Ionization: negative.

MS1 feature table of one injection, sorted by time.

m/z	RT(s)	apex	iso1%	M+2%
535.300	326	2.9e1	-	-
386.147	326	1.0e1	-	-
738.131	326	8.1e0	-	-
615.184	326	6.1e0	-	-
613.142	326	2.5e1	-	-
535.311	327	2.7e1	-	-
695.095	327	1.7e1	-	-
115.920	327	1.3e1	-	-
162.983	327	1.2e1	-	-
517.138	327	8.3e0	-	-
678.130	327	3.0e1	-	-
118.994	327	7.1e0	-	-
112.988	327	7.1e0	-	-
600.227	327	6.1e0	-	-
387.160	328	2.1e1	-	-
639.161	328	1.0e1	-	-
479.096	329	3.5e1	-	-
102.947	329	1.9e1	-	-
133.013	329	1.8e1	-	-
100.929	330	7.1e0	-	-
837.315	330	1.4e1	-	-
785.273	331	5.1e0	-	-
206.975	331	1.3e1	-	-
162.980	331	1.2e1	-	-
853.337	331	5.1e0	-	-
762.238	331	4.5e0	-	-
677.135	332	4.9e1	-	-
821.299	332	5.1e0	-	-
691.084	332	1.9e1	-	-
501.148	333	1.6e1	-	-
180.896	333	7.1e0	-	-
223.056	333	2.0e1	-	-
127.867	333	1.6e1	-	-
102.951	334	2.2e1	-	-
206.968	334	1.1e1	-	-
162.984	334	9.5e0	-	-
103.919	334	9.1e0	-	-
645.212	334	6.4e0	-	-
419.149	334	6.3e0	-	-
164.831	334	4.1e0	-	-
923.262	334	6.1e0	-	-
622.365	334	5.1e0	-	-
757.230	335	4.8e1	46	-
136.870	335	5.1e0	-	-
851.290	336	1.4e1	-	-
869.309	336	8.1e0	-	-
956.370	336	4.1e0	-	-
190.941	336	4.1e0	-	-
519.313	337	1.2e1	-	-
135.902	337	4.9e0	-	-
679.114	337	8.1e0	-	-
797.278	338	5.1e0	-	-
479.089	338	1.3e1	-	-
577.007	338	3.0e0	-	-
486.077	339	1.3e1	-	-
206.976	339	1.2e1	-	-
118.989	339	9.1e0	-	-
887.353	339	6.1e0	-	-
677.125	339	3.7e1	-	-
125.874	339	2.4e1	-	-
471.196	339	9.1e0	-	-
181.119	339	9.1e0	-	-
159.868	339	8.1e0	-	-
143.861	339	5.1e0	-	-
161.046	339	4.1e0	-	-
577.316	340	1.2e1	-	-
939.347	341	4.1e0	-	-
127.870	341	1.6e1	-	-
162.982	341	1.2e1	-	-
821.304	341	7.1e0	-	-
172.867	341	5.4e0	-	-
197.806	342	1.1e1	-	-
543.168	343	4.5e1	-	-
115.919	343	1.5e1	-	-
493.111	343	2.6e1	-	-
463.087	343	9.1e0	-	-
587.161	344	2.2e1	-	-
134.984	344	1.4e1	-	-
874.210	344	8.1e0	-	-
733.047	344	6.4e0	-	-
368.113	345	1.0e1	-	-
462.088	345	4.3e1	-	-
677.135	345	3.7e1	-	-
613.147	345	2.1e1	-	-
690.072	345	2.0e1	-	-
708.105	345	1.8e1	-	-
654.151	345	1.1e1	-	-
675.094	345	1.0e1	-	-
753.228	345	6.1e0	-	-
594.167	346	2.7e1	-	-
763.311	346	2.5e1	-	-
809.279	346	2.1e1	-	-
907.227	346	1.4e1	-	-
823.280	346	1.1e1	-	-
173.874	346	6.4e0	-	-
633.249	346	6.0e0	-	-
726.071	346	2.4e1	-	-
103.920	346	1.0e1	-	-
102.947	347	2.4e1	-	-
639.158	347	1.4e1	-	-
861.224	347	1.3e1	-	-
695.092	347	9.8e0	-	-
787.244	347	7.2e0	-	-
619.308	348	1.5e1	-	-
146.936	348	1.2e1	-	-
117.931	348	1.1e1	-	-
118.991	349	9.7e0	-	-
162.833	349	9.1e0	-	-
521.327	350	3.3e1	-	-
117.928	350	1.3e1	-	-
665.324	350	7.1e0	-	-
127.872	351	1.6e1	-	-
523.349	351	2.9e1	-	-
197.812	351	1.1e1	-	-
757.228	352	1.9e1	-	-
101.945	352	3.0e0	-	-
183.011	352	1.6e1	-	-
132.870	352	5.1e0	-	-
961.287	352	4.1e0	-	-
125.873	353	2.0e1	-	-
146.938	354	1.5e1	-	-
134.980	354	8.1e0	-	-
168.840	354	5.1e0	-	-
621.339	354	1.0e1	-	-
852.345	355	2.0e1	-	-
678.130	355	1.4e1	-	-
137.008	355	4.6e1	-	-
432.115	356	1.5e1	-	-
787.232	356	7.1e0	-	-
837.358	356	1.0e1	-	-
572.231	356	6.1e0	-	-
633.265	357	1.2e1	-	-
117.931	357	1.1e1	-	-
836.344	357	1.8e1	-	-
720.943	357	1.6e1	-	-
1110.366	358	1.9e1	-	-
564.086	358	1.8e1	-	-
592.160	358	2.4e1	-	-
533.029	358	1.6e1	-	-
284.881	358	1.6e1	-	-
1062.093	358	1.5e1	-	-
566.993	358	1.3e1	-	-
446.100	358	1.2e1	-	-
1105.084	359	3.1e1	-	-
152.892	359	2.7e1	-	-
186.863	359	1.5e1	-	-
172.830	359	1.4e1	-	-
1031.141	359	1.0e1	-	-
134.895	359	1.0e1	-	-
1022.134	359	5.7e1	70	-
481.114	359	5.1e1	-	-
926.174	359	5.0e1	-	-
496.090	359	4.7e1	-	-
518.078	359	4.4e1	-	-
523.011	359	4.4e1	-	-
1094.377	359	3.9e1	-	-
992.186	359	3.8e1	-	-
1095.363	359	2.7e1	-	-
1492.274	359	2.7e1	-	-
168.889	359	1.7e1	-	-
1004.135	360	5.2e1	-	-
1454.289	360	5.0e1	47	-
474.088	360	4.7e1	-	-
875.267	360	4.4e1	-	-
984.253	360	4.2e1	-	-
1042.113	360	3.6e1	84	-
508.090	360	3.5e1	-	-
1001.254	360	3.4e1	-	-
152.897	360	3.3e1	-	-
1499.220	360	3.2e1	-	-
1430.339	360	3.0e1	-	-
115.920	360	2.8e1	-	-
1104.110	360	2.7e1	-	-
615.972	360	2.6e1	-	-
1455.321	360	2.5e1	-	-
638.947	360	2.5e1	-	-
1154.238	360	2.4e1	-	-
986.230	360	2.4e1	-	-
601.997	360	2.2e1	-	-
477.481	360	2.2e1	-	-
160.842	360	1.4e1	-	-
993.183	360	5.4e1	-	-
290.983	360	4.7e1	-	-
970.229	360	4.7e1	-	-
609.979	360	3.4e1	-	-
345.907	360	2.8e1	-	-
1122.338	360	2.5e1	-	-
1048.121	360	2.3e1	-	-
1107.105	360	2.3e1	-	-
640.959	360	1.6e1	-	-
221.831	360	1.6e1	-	-
525.009	360	1.4e1	-	-
1504.224	360	1.2e1	-	-
611.975	361	4.4e1	-	-
1044.103	361	4.2e1	-	-
1024.130	361	3.2e1	62	-
1053.085	361	1.4e1	-	-
1456.281	361	3.8e1	-	-
560.055	361	2.9e1	-	-
353.105	361	2.1e1	-	-
